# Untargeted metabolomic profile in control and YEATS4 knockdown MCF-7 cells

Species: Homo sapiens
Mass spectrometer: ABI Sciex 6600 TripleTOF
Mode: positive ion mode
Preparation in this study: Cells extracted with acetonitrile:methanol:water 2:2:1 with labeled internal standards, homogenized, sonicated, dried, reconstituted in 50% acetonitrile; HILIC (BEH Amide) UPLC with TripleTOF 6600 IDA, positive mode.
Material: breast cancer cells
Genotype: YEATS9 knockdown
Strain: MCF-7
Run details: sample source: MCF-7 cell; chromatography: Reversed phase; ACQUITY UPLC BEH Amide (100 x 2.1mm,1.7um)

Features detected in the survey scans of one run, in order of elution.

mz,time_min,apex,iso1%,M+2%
579.293,2.37,3.5e3,33,-
122.063,2.37,3.1e3,-,-
375.183,2.37,2.9e3,-,-
385.287,2.37,2.2e3,-,-
522.338,2.37,2.0e3,32,-
220.116,2.37,2.0e3,-,-
329.202,2.37,1.8e3,-,-
147.085,2.37,1.4e3,-,-
650.465,2.38,8.2e3,45,10
464.404,2.38,3.0e3,33,-
83.012,2.38,2.9e3,-,-
720.546,2.38,2.8e3,67,-
371.330,2.38,2.2e3,-,-
369.361,2.38,1.7e3,-,-
279.170,2.39,8.0e3,19,-
648.450,2.39,4.2e3,37,-
722.563,2.39,3.6e3,50,-
132.048,2.39,3.5e3,-,-
212.172,2.39,2.7e3,-,-
190.059,2.39,1.4e3,-,-
288.300,2.40,8.6e3,17,-
452.239,2.40,5.9e3,19,-
833.688,2.40,4.4e3,51,-
474.222,2.40,4.1e3,-,-
301.152,2.40,2.1e3,32,-
414.374,2.41,1.1e4,-,-
529.378,2.41,7.2e3,-,-
284.109,2.41,6.3e3,14,-
805.654,2.41,2.8e3,-,-
82.054,2.41,2.6e3,-,-
313.166,2.41,2.5e3,-,-
173.077,2.41,2.2e3,-,-
239.098,2.41,1.8e3,-,-
490.423,2.41,1.7e3,41,-
203.088,2.41,1.6e3,-,-
138.059,2.41,1.4e3,-,-
493.312,2.42,9.7e3,27,-
511.324,2.42,9.4e3,-,-
145.080,2.42,8.2e3,-,-
218.100,2.42,8.1e3,-,-
